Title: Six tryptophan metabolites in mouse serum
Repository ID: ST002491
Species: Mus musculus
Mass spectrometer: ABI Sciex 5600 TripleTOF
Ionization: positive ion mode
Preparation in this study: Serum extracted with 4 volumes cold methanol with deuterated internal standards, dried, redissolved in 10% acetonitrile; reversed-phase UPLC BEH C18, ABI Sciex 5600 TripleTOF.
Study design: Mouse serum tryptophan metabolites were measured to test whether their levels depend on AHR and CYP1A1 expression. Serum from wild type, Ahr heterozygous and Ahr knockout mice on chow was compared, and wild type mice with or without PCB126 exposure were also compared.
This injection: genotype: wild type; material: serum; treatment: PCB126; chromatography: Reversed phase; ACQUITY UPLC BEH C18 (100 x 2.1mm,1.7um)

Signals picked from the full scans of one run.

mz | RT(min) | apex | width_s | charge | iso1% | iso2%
210.9272 | 0.20 | 1.8e2 | 38 | - | - | -
392.8154 | 0.20 | 1.4e2 | 12 | - | - | -
327.1413 | 0.24 | 1.7e2 | 14 | - | - | -
299.1088 | 0.24 | 1.3e2 | 19 | - | - | -
279.8602 | 0.24 | 9.5e1 | 12 | - | - | -
601.4409 | 0.28 | 3.4e2 | 17 | - | - | -
310.8463 | 0.28 | 2.8e2 | 24 | - | - | -
504.2853 | 0.28 | 1.9e2 | 19 | - | - | -
581.3547 | 0.28 | 1.8e2 | 26 | - | - | -
275.1650 | 0.32 | 1.6e2 | 17 | - | - | -
348.2461 | 0.40 | 1.9e2 | 26 | - | - | -
641.4109 | 0.44 | 5.5e2 | 26 | - | - | -
513.3544 | 0.44 | 4.5e2 | 21 | - | - | -
742.5020 | 0.44 | 3.4e2 | 21 | - | - | -
215.0902 | 0.44 | 3.0e2 | 10 | - | - | -
611.3630 | 0.44 | 2.8e2 | 45 | - | - | -
555.3731 | 0.44 | 2.6e2 | 36 | - | - | -
639.3930 | 0.44 | 2.5e2 | 21 | - | - | -
534.3331 | 0.44 | 2.5e2 | 38 | - | - | -
191.9393 | 0.44 | 2.4e2 | 21 | - | - | -
295.8535 | 0.44 | 2.4e2 | 21 | - | - | -
277.0951 | 0.44 | 2.3e2 | 19 | - | - | -
397.1924 | 0.44 | 2.3e2 | 19 | - | - | -
129.0519 | 0.44 | 2.3e2 | 21 | - | - | -
239.2377 | 0.44 | 2.1e2 | 26 | - | - | -
267.2673 | 0.44 | 2.1e2 | 19 | - | - | -
445.1199 | 0.44 | 1.7e2 | 43 | - | - | -
336.1297 | 0.44 | 1.7e2 | 40 | - | - | -
799.5404 | 0.44 | 1.5e2 | 26 | - | - | -
382.2446 | 0.44 | 1.3e2 | 17 | - | - | -
758.5310 | 0.48 | 3.8e2 | 21 | - | - | -
412.7651 | 0.48 | 3.6e2 | 10 | - | - | -
199.0583 | 0.48 | 1.5e2 | 14 | - | - | -
200.0982 | 0.48 | 1.1e2 | 43 | - | - | -
698.4665 | 0.52 | 1.8e2 | 26 | - | - | -
203.1278 | 0.52 | 1.1e2 | 21 | - | - | -
642.4133 | 0.56 | 2.2e2 | 17 | - | - | -
485.3512 | 0.56 | 1.8e2 | 29 | - | - | -
327.1410 | 0.56 | 1.3e2 | 17 | - | - | -
269.1003 | 0.56 | 1.2e2 | 40 | - | - | -
699.4478 | 0.60 | 5.0e2 | 24 | - | - | -
728.4873 | 0.60 | 4.4e2 | 33 | - | - | -
583.3694 | 0.60 | 3.5e2 | 29 | - | - | -
585.4101 | 0.60 | 2.6e2 | 24 | - | - | -
452.2884 | 0.60 | 2.3e2 | 21 | - | - | -
442.3377 | 0.60 | 2.1e2 | 29 | - | - | -
424.2946 | 0.60 | 2.0e2 | 21 | - | - | -
297.0822 | 0.60 | 1.8e2 | 17 | - | - | -
352.1970 | 0.60 | 1.7e2 | 19 | - | - | -
171.0623 | 0.60 | 1.5e2 | 21 | - | - | -
330.1637 | 0.60 | 1.5e2 | 14 | - | - | -
565.3589 | 0.60 | 1.4e2 | 24 | - | - | -
558.4190 | 0.60 | 1.1e2 | 21 | - | - | -
757.5275 | 0.64 | 4.8e2 | 21 | - | - | -
697.4718 | 0.64 | 4.4e2 | 21 | - | - | -
802.5622 | 0.64 | 3.9e2 | 24 | - | - | -
261.1716 | 0.64 | 2.8e2 | 19 | - | - | -
657.4389 | 0.64 | 2.4e2 | 36 | - | - | -
331.8166 | 0.64 | 2.0e2 | 14 | - | - | -
671.4544 | 0.64 | 1.7e2 | 24 | - | - | -
299.1115 | 0.64 | 1.5e2 | 19 | - | - | -
201.0735 | 0.64 | 1.3e2 | 21 | - | - | -
184.0578 | 0.64 | 1.3e2 | 21 | - | - | -
829.5518 | 0.68 | 2.5e2 | 29 | - | - | -
345.1883 | 0.68 | 2.0e2 | 31 | - | - | -
98.9842 | 0.68 | 1.2e2 | 17 | - | - | -
338.2214 | 0.75 | 2.1e2 | 21 | - | - | -
500.3795 | 0.75 | 1.9e2 | 17 | - | - | -
553.3224 | 0.79 | 1.7e2 | 14 | - | - | -
333.2270 | 0.79 | 1.6e2 | 12 | - | - | -
169.0474 | 0.79 | 1.4e2 | 10 | - | - | -
372.2069 | 0.79 | 1.3e2 | 12 | - | - | -
613.4130 | 0.83 | 3.7e2 | 7 | - | - | -
403.2277 | 0.83 | 2.9e2 | 21 | - | - | -
410.2802 | 0.83 | 2.7e2 | 17 | - | - | -
518.3006 | 0.83 | 2.2e2 | 10 | - | - | -
125.9860 | 0.83 | 1.5e2 | 12 | - | - | -
505.3351 | 1.07 | 1.8e3 | 19 | - | - | -
156.0758 | 1.07 | 1.5e3 | 14 | - | - | -
561.3254 | 1.07 | 8.4e2 | 19 | - | - | -
380.9694 | 1.15 | 1.2e3 | 12 | - | - | -
162.0762 | 1.15 | 9.8e2 | 29 | - | - | -
181.0094 | 1.19 | 8.4e2 | 12 | - | - | -
330.0716 | 1.19 | 7.4e2 | 12 | - | - | -
583.4043 | 1.23 | 1.9e3 | 12 | - | - | -
301.1613 | 1.23 | 1.6e3 | 50 | - | - | -
344.9828 | 1.23 | 7.2e2 | 12 | - | - | -
481.2992 | 1.23 | 6.5e2 | 12 | - | - | -
389.2516 | 1.27 | 1.7e3 | 38 | - | - | -
257.1368 | 1.27 | 1.4e3 | 10 | - | - | -
743.5215 | 1.27 | 1.3e3 | 17 | - | - | -
405.1608 | 1.31 | 1.9e3 | 7 | - | - | -
213.1092 | 1.31 | 1.2e3 | 12 | - | - | -
215.1233 | 1.31 | 1.1e3 | 17 | - | - | -
98.9839 | 1.31 | 8.5e2 | 29 | - | - | -
359.2045 | 1.35 | 1.6e3 | 50 | - | - | -
483.3529 | 1.35 | 1.6e3 | 157 | - | - | -
257.2466 | 1.35 | 1.3e3 | 12 | - | - | -
512.3514 | 1.35 | 1.1e3 | 45 | - | - | -
371.2040 | 1.35 | 9.6e2 | 14 | - | - | -
351.2370 | 1.35 | 9.6e2 | 12 | - | - | -
584.4076 | 1.35 | 8.8e2 | 19 | - | - | -
251.1852 | 1.35 | 8.1e2 | 67 | - | - | -
211.0688 | 1.43 | 2.0e3 | 12 | - | - | -
453.3075 | 1.43 | 1.9e3 | 29 | - | - | -
405.0240 | 1.43 | 1.2e3 | 10 | - | - | -
395.2642 | 1.43 | 1.2e3 | 64 | - | - | -
503.3206 | 1.43 | 1.1e3 | 31 | - | - | -
313.1621 | 1.43 | 1.0e3 | 31 | - | - | -
598.3873 | 1.43 | 9.8e2 | 24 | - | - | -
185.0304 | 1.43 | 6.9e2 | 19 | - | - | -
309.2273 | 1.47 | 1.5e3 | 102 | - | - | -
553.3579 | 1.47 | 1.3e3 | 45 | - | - | -
612.4020 | 1.47 | 1.3e3 | 14 | - | - | -
145.0496 | 1.47 | 1.2e3 | 12 | - | - | -
689.0553 | 1.47 | 1.1e3 | 24 | - | - | -
563.3809 | 1.47 | 1.0e3 | 19 | - | - | -
426.3112 | 1.47 | 8.7e2 | 17 | - | - | -
330.0792 | 1.47 | 7.6e2 | 12 | - | - | -
302.1652 | 1.47 | 3.7e2 | 33 | - | - | -
382.0209 | 1.51 | 2.2e3 | 12 | - | - | -
669.4373 | 1.51 | 1.9e3 | 14 | 1 | 46 | -
236.9971 | 1.51 | 1.5e3 | 17 | - | - | -
309.0504 | 1.51 | 1.3e3 | 10 | - | - | -
533.3296 | 1.51 | 1.1e3 | 45 | - | - | -
600.4350 | 1.51 | 5.7e2 | 24 | - | - | -
291.9868 | 1.55 | 1.9e3 | 14 | - | - | -
426.0132 | 1.55 | 1.0e3 | 21 | - | - | -
325.0187 | 1.55 | 8.5e2 | 10 | - | - | -
135.0028 | 1.55 | 5.7e2 | 10 | - | - | -
110.9753 | 1.55 | 5.2e2 | 14 | - | - | -
715.5191 | 1.55 | 5.2e2 | 24 | - | - | -
387.1988 | 1.55 | 5.1e2 | 43 | - | - | -
332.2133 | 1.55 | 4.5e2 | 24 | - | - | -
231.9872 | 1.55 | 4.0e2 | 10 | - | - | -
219.0182 | 1.59 | 1.7e3 | 10 | - | - | -
713.4692 | 1.59 | 1.3e3 | 152 | - | - | -
113.9638 | 1.59 | 1.0e3 | 43 | - | - | -
316.9853 | 1.59 | 9.7e2 | 10 | - | - | -
427.0158 | 1.59 | 8.1e2 | 12 | - | - | -
329.1605 | 1.59 | 3.8e2 | 14 | - | - | -
185.9860 | 1.63 | 5.1e2 | 10 | - | - | -
326.0573 | 1.67 | 2.0e3 | 17 | - | - | -
255.0926 | 1.67 | 1.9e3 | 10 | - | - | -
755.0935 | 1.67 | 1.8e3 | 12 | - | - | -
657.1213 | 1.67 | 1.6e3 | 10 | - | - | -
318.0692 | 1.67 | 1.6e3 | 12 | - | - | -
749.0766 | 1.67 | 1.2e3 | 19 | - | - | -
381.0882 | 1.67 | 9.4e2 | 21 | - | - | -
241.1060 | 1.67 | 3.5e2 | 40 | - | - | -
416.0149 | 1.70 | 2.1e3 | 10 | - | - | -
119.0493 | 1.70 | 2.0e3 | 7 | - | - | -
733.1051 | 1.70 | 1.4e3 | 14 | - | - | -
599.4365 | 1.70 | 1.3e3 | 36 | - | - | -
351.2379 | 1.70 | 1.2e3 | 12 | - | - | -
765.0433 | 1.70 | 1.2e3 | 14 | - | - | -
387.0098 | 1.70 | 1.2e3 | 10 | - | - | -
233.1134 | 1.70 | 1.0e3 | 10 | - | - | -
333.5428 | 1.70 | 1.0e3 | 7 | - | - | -
262.9850 | 1.70 | 7.6e2 | 14 | - | - | -
639.4327 | 1.70 | 7.6e2 | 26 | - | - | -
621.4137 | 1.70 | 6.5e2 | 17 | - | - | -
503.2805 | 1.70 | 5.8e2 | 12 | - | - | -
655.4644 | 1.70 | 5.7e2 | 43 | - | - | -
575.3405 | 1.70 | 5.6e2 | 17 | - | - | -
360.2086 | 1.70 | 5.4e2 | 19 | - | - | -
175.1189 | 1.70 | 5.3e2 | 21 | - | - | -
258.1109 | 1.70 | 4.6e2 | 17 | - | - | -
247.0128 | 1.70 | 4.1e2 | 19 | - | - | -
327.1786 | 1.70 | 3.8e2 | 19 | - | - | -
319.2114 | 1.70 | 2.8e2 | 38 | - | - | -
409.2820 | 1.74 | 2.0e3 | 10 | - | - | -
344.1340 | 1.74 | 1.9e3 | 10 | - | - | -
611.4015 | 1.74 | 1.8e3 | 38 | - | - | -
539.3449 | 1.74 | 1.8e3 | 14 | - | - | -
319.9825 | 1.74 | 1.6e3 | 14 | - | - | -
284.0993 | 1.74 | 1.6e3 | 12 | - | - | -
213.9793 | 1.74 | 1.5e3 | 17 | - | - | -
425.3116 | 1.74 | 1.5e3 | 264 | - | - | -
367.2699 | 1.74 | 1.4e3 | 83 | - | - | -
213.1100 | 1.74 | 1.3e3 | 38 | - | - | -
343.1724 | 1.74 | 1.3e3 | 33 | - | - | -
352.0092 | 1.74 | 1.2e3 | 19 | - | - | -
174.1236 | 1.74 | 1.2e3 | 21 | - | - | -
381.0077 | 1.74 | 1.1e3 | 7 | - | - | -
215.9796 | 1.74 | 1.0e3 | 12 | - | - | -
649.4155 | 1.74 | 9.0e2 | 14 | - | - | -
495.3143 | 1.74 | 8.9e2 | 26 | - | - | -
727.4844 | 1.74 | 8.7e2 | 31 | - | - | -
591.3715 | 1.74 | 8.6e2 | 33 | - | - | -
285.1312 | 1.74 | 8.1e2 | 40 | - | - | -
621.4218 | 1.74 | 8.0e2 | 19 | - | - | -
255.1205 | 1.74 | 7.4e2 | 19 | - | - | -
274.1706 | 1.74 | 6.7e2 | 17 | - | - | -
371.1007 | 1.74 | 6.5e2 | 17 | - | - | -
470.0385 | 1.74 | 6.3e2 | 10 | - | - | -
291.9498 | 1.74 | 6.0e2 | 19 | - | - | -
326.1250 | 1.74 | 5.5e2 | 14 | - | - | -
385.2209 | 1.74 | 5.4e2 | 12 | - | - | -
330.1961 | 1.74 | 5.3e2 | 17 | - | - | -
